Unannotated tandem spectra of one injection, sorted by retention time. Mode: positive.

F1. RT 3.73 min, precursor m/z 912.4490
217.080[73];227.065[243];245.074[237];260.193[116];288.119[157];316.113[1000];317.116[193];369.134[99];375.219[111];387.151[900];388.152[166];486.227[127];503.317[121];604.372[74];702.299[98];705.408[94];818.498[73];912.444[583]

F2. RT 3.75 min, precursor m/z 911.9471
129.102[119];130.085[76];227.067[192];228.070[78];245.080[108];288.121[188];316.114[868];317.115[166];387.151[1000];388.144[216];486.217[135];487.227[95];504.325[92];604.371[122];705.415[139];718.886[72];719.377[93];911.944[645]

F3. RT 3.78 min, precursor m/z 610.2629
110.071[248];115.087[226];120.080[512];158.093[312];175.117[323];185.089[212];205.098[187];215.137[208];227.104[190];235.109[289];263.103[205];305.161[332];322.189[1000];323.192[345];399.219[214];463.145[230];541.729[194];610.259[650]

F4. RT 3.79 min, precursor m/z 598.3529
129.099[461];175.119[238];183.147[372];195.112[271];200.141[679];211.142[590];228.127[362];282.173[255];316.112[230];325.188[491];330.694[701];331.189[257];379.221[1000];379.720[263];466.278[386];467.265[285];563.331[495];587.744[238]

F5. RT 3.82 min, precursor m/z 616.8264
102.052[378];129.101[688];136.072[410];187.064[315];197.093[456];213.121[355];217.081[481];221.098[315];245.076[441];262.146[396];287.176[347];312.114[513];328.116[398];346.127[461];459.174[347];590.361[401];591.363[324];616.825[1000]

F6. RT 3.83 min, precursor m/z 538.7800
102.053[185];129.102[1000];130.087[159];130.103[187];147.112[196];185.094[147];198.125[133];199.109[123];201.085[280];213.084[493];215.139[349];216.133[133];226.118[357];240.132[321];244.129[252];260.195[176];344.127[136];391.196[205]

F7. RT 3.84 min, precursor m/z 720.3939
101.070[352];128.063[188];129.101[1000];200.138[233];214.086[241];226.118[657];240.132[278];244.132[241];297.157[188];325.183[215];353.171[186];355.160[209];576.311[300];611.338[181];717.690[310];718.033[228];718.359[413];720.395[242]

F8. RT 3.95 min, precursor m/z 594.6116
129.101[1000];130.105[156];141.097[177];200.143[168];213.089[278];215.137[172];226.117[457];227.115[169];234.145[162];240.131[297];241.136[154];244.128[222];256.128[219];282.175[171];312.663[166];415.167[165];496.232[165];511.165[157]

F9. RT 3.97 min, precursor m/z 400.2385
115.085[104];120.080[1000];121.082[116];143.117[409];157.098[267];167.081[167];171.113[194];173.128[583];175.118[171];185.093[241];197.104[137];201.122[164];212.138[152];255.144[267];272.173[128];349.219[98];392.744[110];393.242[130]

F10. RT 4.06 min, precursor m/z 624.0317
289.942[11];329.960[12];331.954[16];351.960[14];393.971[28];413.975[19];415.974[23];455.987[28];457.984[13];475.992[34];477.989[64];540.005[143];541.009[14];558.015[49];622.029[1000];624.032[33]

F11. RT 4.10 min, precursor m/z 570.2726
102.054[234];129.101[1000];144.103[242];161.128[340];173.093[242];197.130[247];209.087[383];213.089[446];215.139[362];226.119[459];240.133[297];258.146[310];270.138[238];276.150[303];277.154[234];295.142[247];391.208[286];415.164[245]

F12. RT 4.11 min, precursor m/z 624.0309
287.949[10];289.945[11];331.955[13];351.960[17];393.969[26];413.976[21];415.972[21];455.985[23];457.982[14];475.996[24];477.988[37];540.005[118];541.005[18];558.016[43];622.029[1000];624.034[31]

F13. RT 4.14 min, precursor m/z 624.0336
289.941[11];329.956[10];331.955[25];333.948[13];373.962[12];393.970[30];395.960[12];413.976[15];415.968[21];455.987[21];475.992[34];477.990[38];540.005[106];541.004[15];558.016[50];622.028[1000];624.031[36]

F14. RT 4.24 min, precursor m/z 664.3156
104.052[182];141.100[165];186.121[205];189.066[279];214.120[282];215.135[277];219.109[161];228.134[244];285.150[233];303.161[178];306.113[204];310.173[182];416.186[336];448.360[172];513.187[200];515.260[260];540.018[235];622.029[1000]

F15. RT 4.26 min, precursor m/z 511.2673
116.072[153];120.080[323];157.133[1000];158.090[231];175.118[261];183.105[124];185.128[436];187.110[130];201.123[492];229.118[323];235.108[156];259.142[324];263.102[236];276.165[133];300.157[287];330.152[157];344.144[232];494.270[414]

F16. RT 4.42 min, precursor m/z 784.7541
173.131[538];183.146[222];197.100[241];200.136[248];201.123[1000];211.144[210];213.159[250];244.124[208];355.190[283];428.258[229];553.184[191];553.312[226];644.026[205];654.269[200];660.358[243];714.363[231];714.868[267];764.405[234]

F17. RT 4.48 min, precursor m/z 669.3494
102.055[206];129.102[347];136.071[181];158.062[191];159.092[208];185.169[166];187.077[172];187.142[1000];215.139[397];288.139[193];333.178[177];448.225[168];461.270[260];505.189[168];612.263[168];620.242[240];622.027[813];623.034[239]

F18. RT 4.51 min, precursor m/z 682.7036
101.068[160];129.104[149];141.098[206];173.131[365];183.115[160];199.107[142];201.094[142];201.120[478];217.082[216];228.172[151];248.005[148];297.120[144];343.232[160];404.179[176];521.484[155];557.739[149];598.576[148];622.030[1000]

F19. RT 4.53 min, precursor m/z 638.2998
110.071[252];120.079[1000];121.086[288];129.100[765];132.082[407];136.072[540];159.092[440];205.094[252];210.091[349];228.100[269];243.132[316];244.092[271];245.076[271];259.147[266];263.102[391];302.141[260];353.164[280];481.256[249]

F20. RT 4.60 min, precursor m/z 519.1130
120.080[232];126.987[83];129.098[101];136.074[109];173.130[94];183.205[86];194.105[123];201.128[91];212.116[84];213.091[100];271.059[1000];272.061[174];331.904[84];359.100[83];395.019[84];410.976[92];429.229[88];458.902[85]

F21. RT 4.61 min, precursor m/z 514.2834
110.071[235];129.101[317];130.086[191];143.082[882];155.078[246];173.128[361];183.112[190];185.092[370];191.083[210];201.123[627];213.085[1000];229.117[399];244.164[236];301.185[358];344.145[282];429.292[278];430.283[195];441.199[267]

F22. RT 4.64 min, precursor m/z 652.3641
173.091[379];175.117[686];185.166[788];199.106[425];211.148[292];213.158[1000];227.103[568];235.109[302];288.202[304];348.183[309];364.150[312];389.210[280];488.277[384];495.767[599];496.264[355];496.771[295];546.281[408];643.356[287]

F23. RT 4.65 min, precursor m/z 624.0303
289.940[20];331.952[17];333.949[11];351.960[14];393.970[38];413.974[16];415.971[20];455.987[24];475.993[39];476.994[11];477.989[61];540.006[159];541.006[23];558.013[38];622.029[1000];624.034[33]

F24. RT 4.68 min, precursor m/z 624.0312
289.945[15];290.929[14];331.955[14];336.955[11];351.962[13];393.969[31];413.979[29];415.971[27];455.988[30];457.981[13];475.995[36];477.988[70];540.006[188];541.009[32];558.014[58];559.020[15];622.028[1000];624.029[33]

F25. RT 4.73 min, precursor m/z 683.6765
104.052[210];120.081[391];129.099[272];183.119[214];201.138[152];207.111[204];217.085[237];217.091[175];227.104[154];240.126[152];244.166[274];413.170[158];546.306[164];555.621[173];600.316[177];622.024[1000];623.029[216];665.818[154]

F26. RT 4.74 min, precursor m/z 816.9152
161.074[283];188.100[285];198.086[350];201.126[352];216.098[515];244.164[978];246.093[376];386.151[410];404.164[290];470.257[1000];471.261[454];472.213[272];490.250[260];499.232[290];500.238[312];517.244[474];548.277[294];616.309[263]

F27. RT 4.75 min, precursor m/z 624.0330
331.953[16];351.958[16];393.970[30];413.978[23];415.972[15];455.987[18];457.987[15];475.990[22];477.987[46];540.006[104];541.006[21];558.017[34];622.029[1000];624.029[25]

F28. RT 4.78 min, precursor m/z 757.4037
129.099[230];146.065[316];173.059[255];174.059[218];175.120[255];217.083[216];258.147[304];289.083[637];346.105[1000];347.106[255];348.102[304];431.187[261];459.184[413];461.285[320];478.782[220];479.278[299];528.317[218];757.399[295]

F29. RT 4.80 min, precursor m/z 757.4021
120.082[185];167.082[147];173.051[243];174.061[321];289.083[567];290.092[185];346.105[1000];347.109[204];348.103[198];413.180[318];431.194[429];459.191[522];478.784[332];496.273[232];528.308[159];528.807[165];558.257[180];757.396[204]

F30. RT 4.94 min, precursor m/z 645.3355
217.092[506];239.150[488];242.110[453];254.154[565];260.143[441];269.174[500];357.198[435];367.143[741];384.997[553];432.145[453];480.223[535];486.246[535];520.292[430];537.311[1000];554.244[441];621.326[430];634.308[482];638.963[430]

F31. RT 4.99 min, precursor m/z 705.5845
104.052[349];120.079[877];129.101[1000];141.065[595];159.076[705];187.071[939];189.084[274];219.083[291];221.124[356];226.119[406];226.153[361];244.127[364];247.075[458];277.117[418];330.114[271];331.159[518];644.022[330];644.840[295]

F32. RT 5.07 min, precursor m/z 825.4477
129.101[72];173.131[90];174.053[88];187.102[125];229.117[93];245.076[89];340.149[91];350.220[82];495.302[72];572.288[75];600.218[71];641.396[75];651.836[78];663.317[80];663.657[85];736.334[84];822.864[77];825.447[1000]

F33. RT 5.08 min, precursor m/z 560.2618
120.081[134];136.073[89];195.119[97];213.175[97];226.116[109];261.154[91];336.163[103];386.060[94];405.727[84];470.191[86];470.325[86];488.760[97];506.241[118];539.230[96];542.247[90];557.239[118];558.243[160];560.263[1000]

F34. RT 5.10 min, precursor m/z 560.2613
120.079[73];136.075[51];145.100[61];159.114[75];226.173[56];303.968[64];304.187[57];438.106[51];485.272[51];506.241[94];524.237[127];525.249[73];542.256[89];553.220[63];553.727[68];555.246[74];558.236[76];560.261[1000]

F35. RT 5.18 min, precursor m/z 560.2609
245.069[50];319.243[53];456.164[44];494.223[52];506.227[78];508.241[48];509.215[57];519.243[42];524.247[132];525.255[74];526.233[49];536.242[44];540.227[62];540.294[47];557.260[113];557.763[73];558.240[137];560.260[1000]

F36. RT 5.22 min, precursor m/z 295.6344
105.071[251];107.080[210];134.095[443];135.097[256];143.083[249];144.084[256];145.088[799];146.095[672];159.111[357];163.969[1000];181.978[588];192.081[281];192.103[427];199.993[208];204.974[206];235.144[229];240.991[197];261.163[215]

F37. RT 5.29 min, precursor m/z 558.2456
147.104[89];277.174[96];335.233[143];387.062[104];393.711[93];403.710[101];428.043[91];467.266[92];504.230[125];510.321[89];519.237[98];522.226[178];524.227[106];537.234[192];538.240[105];555.250[136];556.238[188];558.247[1000]

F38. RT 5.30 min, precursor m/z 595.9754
110.074[192];129.101[232];136.078[164];157.062[198];159.092[166];169.131[161];202.071[171];278.114[187];536.238[240];552.230[1000];553.233[550];554.246[969];555.237[301];556.242[252];570.242[435];571.249[171];572.251[277];573.264[180]

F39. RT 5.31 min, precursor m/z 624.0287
289.943[15];290.927[12];331.954[15];333.949[10];373.959[11];393.969[39];413.974[26];415.971[16];455.985[28];475.992[38];477.990[50];540.006[122];541.009[19];558.016[45];622.029[1000];624.033[24]

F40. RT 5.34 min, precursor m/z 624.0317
289.945[12];331.957[20];351.959[14];353.952[11];373.968[14];393.971[29];413.980[22];415.972[21];455.986[22];475.989[35];477.989[44];540.006[123];541.005[17];558.015[43];622.029[1000];624.032[30]

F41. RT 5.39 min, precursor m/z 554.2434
120.083[213];129.101[139];130.070[101];179.078[103];183.144[168];212.113[106];343.051[109];366.885[113];401.892[107];416.351[101];430.661[106];431.872[124];495.183[101];534.213[114];535.212[193];536.235[347];552.230[1000];554.246[583]

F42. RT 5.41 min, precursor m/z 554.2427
110.068[122];175.074[122];198.119[110];219.161[130];226.075[127];262.122[110];371.945[125];516.202[168];518.236[278];519.201[127];519.527[117];520.571[124];534.191[147];534.230[127];536.234[420];537.231[286];552.228[812];554.247[1000]

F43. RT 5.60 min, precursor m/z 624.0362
289.941[16];329.956[11];331.952[16];351.955[11];373.965[13];393.967[45];395.965[11];413.976[22];415.971[16];455.986[26];475.991[40];477.989[38];540.007[133];541.007[18];558.018[52];559.017[13];622.029[1000];624.031[35]

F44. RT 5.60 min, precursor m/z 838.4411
200.103[557];200.138[300];201.103[341];268.164[349];269.124[277];271.176[786];299.172[336];325.184[290];351.197[338];368.191[641];386.198[448];415.217[315];486.262[321];614.312[397];632.378[1000];633.372[440];699.399[313];829.454[285]

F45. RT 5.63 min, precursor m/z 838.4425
129.101[560];155.077[334];200.103[876];217.129[603];244.130[402];269.125[347];271.175[535];299.172[565];311.169[342];368.191[577];386.204[471];497.229[315];614.312[328];632.380[1000];633.379[629];654.354[323];818.451[336];838.445[450]

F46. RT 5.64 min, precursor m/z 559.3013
159.092[722];173.088[695];191.120[617];217.129[844];266.169[609];268.168[574];298.920[600];323.165[617];331.687[591];336.244[583];367.705[574];383.055[600];402.822[695];438.169[670];470.753[617];511.228[574];539.270[661];556.265[1000]

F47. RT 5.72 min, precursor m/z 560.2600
242.009[30];319.239[42];337.252[104];338.256[73];462.267[31];488.215[51];504.211[44];506.228[171];507.230[46];522.241[46];524.242[130];536.230[43];554.245[204];555.246[50];556.245[42];557.241[96];558.239[133];560.260[1000]

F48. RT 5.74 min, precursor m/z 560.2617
295.237[30];337.253[91];338.255[40];504.213[62];506.224[212];507.230[53];516.185[51];522.228[37];524.242[159];525.245[44];536.238[47];540.220[36];554.241[129];555.248[81];556.253[43];557.251[69];558.236[100];560.260[1000]

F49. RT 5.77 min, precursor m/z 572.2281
159.124[110];253.197[395];500.155[119];500.200[120];516.182[872];517.189[130];518.182[209];518.897[107];534.195[365];535.194[111];536.194[209];552.211[434];553.212[236];554.241[1000];555.192[130];555.244[399];563.250[161];570.217[220]

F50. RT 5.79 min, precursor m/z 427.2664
126.020[95];136.940[96];155.078[89];157.142[120];172.121[103];173.065[114];185.101[101];238.006[96];272.171[89];284.989[106];296.139[90];313.053[125];314.090[106];315.117[92];367.812[101];367.957[92];419.256[95];427.264[1000]

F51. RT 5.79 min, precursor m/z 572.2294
337.124[120];480.117[111];514.179[145];516.185[1000];517.189[194];518.188[139];524.235[107];534.197[249];536.178[136];536.236[188];538.223[130];552.196[169];553.191[130];553.231[110];554.242[710];555.246[308];556.249[258];570.212[256]

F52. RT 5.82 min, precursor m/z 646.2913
167.083[64];210.140[61];223.086[53];371.213[48];479.237[66];521.198[50];523.185[47];544.549[64];554.244[1000];554.411[72];555.252[266];556.249[182];558.226[48];560.260[72];572.250[136];617.242[55];621.765[47];644.003[188]

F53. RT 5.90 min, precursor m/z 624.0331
290.931[14];331.954[24];393.972[21];395.965[11];413.977[23];415.969[18];455.987[33];475.991[33];477.987[44];540.005[134];541.009[17];558.018[40];622.029[1000];624.032[33]

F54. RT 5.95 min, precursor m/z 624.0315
291.936[10];292.921[12];331.952[20];351.963[14];393.968[43];413.975[17];415.970[34];455.988[24];457.984[12];475.992[34];477.987[40];540.005[110];541.007[18];558.015[43];622.030[1000];624.035[23]

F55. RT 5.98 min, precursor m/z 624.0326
269.941[13];289.941[15];290.929[11];331.956[12];351.960[19];393.971[30];411.977[11];413.977[23];415.973[24];455.987[22];457.981[11];475.992[37];477.990[43];540.006[120];541.010[21];558.017[42];622.030[1000];624.033[32]

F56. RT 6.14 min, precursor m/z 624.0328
289.940[13];309.947[11];331.952[20];351.964[25];393.970[45];413.973[25];415.972[21];455.985[27];475.992[27];477.988[48];540.005[118];541.008[21];558.018[46];622.029[1000];624.034[25]

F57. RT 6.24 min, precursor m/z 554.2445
130.092[44];288.967[47];341.395[50];358.083[45];382.463[52];392.930[48];398.143[50];415.792[44];415.893[45];445.012[50];462.036[47];464.043[50];500.217[48];536.236[212];537.242[82];538.231[60];552.214[61];554.247[1000]

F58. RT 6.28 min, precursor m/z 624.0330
289.946[14];331.955[31];351.957[12];353.957[11];393.970[43];395.967[10];413.973[21];415.975[27];455.986[24];457.984[16];475.993[31];477.987[52];540.006[133];541.008[19];558.019[41];622.028[1000];624.031[25]

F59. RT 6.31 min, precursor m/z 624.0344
290.927[10];331.955[17];351.957[15];393.971[27];395.970[12];413.976[22];415.972[19];455.986[25];475.990[40];477.989[46];540.005[145];541.007[24];558.015[50];622.029[1000];624.034[34]

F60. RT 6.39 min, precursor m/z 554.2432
158.099[57];184.077[53];228.099[54];307.110[55];346.066[53];379.082[59];397.218[62];402.983[53];417.067[54];466.105[66];467.129[52];485.111[54];518.208[78];523.177[55];530.582[62];536.239[170];537.196[52];554.244[1000]

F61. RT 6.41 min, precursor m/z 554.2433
173.044[81];184.071[100];187.143[68];224.006[78];285.211[73];350.698[99];355.159[83];399.208[71];448.095[72];470.062[73];475.350[75];487.555[69];518.213[99];519.226[89];520.277[81];536.237[252];538.230[102];554.246[1000]

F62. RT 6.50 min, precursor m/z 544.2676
135.002[44];213.159[43];215.982[46];242.013[44];339.266[48];384.954[46];490.229[52];491.302[44];506.227[71];508.239[59];509.254[59];519.214[46];524.248[45];526.258[94];527.269[78];538.238[109];542.249[178];544.270[1000]

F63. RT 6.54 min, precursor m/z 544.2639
184.074[126];223.994[140];242.005[143];297.252[120];311.942[141];313.328[124];340.274[170];364.917[124];379.046[126];455.544[120];484.256[203];487.245[184];499.671[130];504.143[126];508.250[130];526.253[249];542.252[164];544.268[1000]

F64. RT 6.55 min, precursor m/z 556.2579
152.105[157];185.164[133];218.023[133];226.958[148];259.106[144];276.916[152];303.008[157];425.399[142];441.680[177];455.145[133];465.723[133];501.728[148];512.200[148];518.210[207];523.281[166];536.237[266];538.245[305];554.245[1000]

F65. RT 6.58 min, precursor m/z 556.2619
136.059[125];147.000[121];157.967[135];166.055[125];312.990[133];325.227[147];381.996[129];388.065[159];415.110[125];442.086[141];451.293[125];475.352[153];501.215[157];517.692[135];518.208[149];538.249[307];540.933[131];554.246[1000]

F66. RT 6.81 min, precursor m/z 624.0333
289.945[12];331.950[16];351.966[12];353.956[11];391.978[10];393.969[30];413.977[17];415.975[10];455.985[31];457.989[16];475.992[33];477.990[51];540.005[148];541.009[17];558.018[50];622.030[1000];624.031[31]

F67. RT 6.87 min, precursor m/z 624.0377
248.976[13];287.945[17];289.942[11];331.954[21];393.971[32];395.964[13];413.974[15];415.971[15];455.986[28];475.994[17];477.988[49];478.994[15];540.006[172];541.014[36];558.017[46];559.029[15];622.029[1000];624.032[32]

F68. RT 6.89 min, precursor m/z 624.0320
289.944[11];311.948[18];331.952[25];349.959[11];351.964[20];373.966[14];393.969[44];413.979[25];415.973[23];455.988[37];475.997[59];477.988[60];478.991[14];540.006[186];541.008[26];558.016[45];622.029[1000];624.033[37]

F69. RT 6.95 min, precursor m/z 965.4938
129.101[182];136.073[217];155.085[126];209.094[172];226.079[168];269.099[131];292.166[156];312.161[160];458.173[137];507.125[134];525.323[129];622.038[133];681.822[125];711.075[131];763.777[136];789.836[131];936.296[129];965.506[1000]

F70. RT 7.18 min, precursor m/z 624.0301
274.932[14];289.947[11];331.954[23];353.952[13];393.972[40];413.979[21];414.970[10];415.973[29];455.986[35];456.993[11];457.982[13];475.993[33];477.988[51];540.008[159];541.005[19];558.020[49];622.029[1000];624.032[37]

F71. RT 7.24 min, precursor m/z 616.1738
97.989[104];189.018[107];276.959[118];312.987[102];355.252[131];359.889[104];370.883[102];479.912[115];482.891[106];486.003[109];496.681[109];531.572[125];539.739[110];548.336[102];557.162[481];558.152[151];559.161[143];616.173[1000]

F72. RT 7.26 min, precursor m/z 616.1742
95.008[104];162.913[104];374.703[112];407.240[127];422.903[112];446.978[120];447.349[125];483.039[127];490.993[128];509.010[128];516.913[122];523.004[136];541.257[107];557.161[344];558.163[271];573.266[176];601.624[109];616.178[1000]

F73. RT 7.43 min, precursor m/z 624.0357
269.938[12];289.943[16];291.936[16];331.952[18];351.958[14];393.970[31];395.967[12];411.985[15];413.973[20];415.972[21];455.987[26];475.996[26];477.987[44];540.006[134];541.005[19];558.020[56];622.029[1000];624.032[32]

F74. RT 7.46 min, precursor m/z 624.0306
329.958[14];331.957[18];393.970[32];395.967[13];413.978[15];415.973[16];455.984[30];475.991[32];477.989[57];540.006[137];541.011[12];558.016[43];622.030[1000];624.033[41]

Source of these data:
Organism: Mus musculus
Instrument: maXis
Preparation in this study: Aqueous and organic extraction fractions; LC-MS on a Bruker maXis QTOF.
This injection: extract: aqueous
Title: Mouse dataset
Accession: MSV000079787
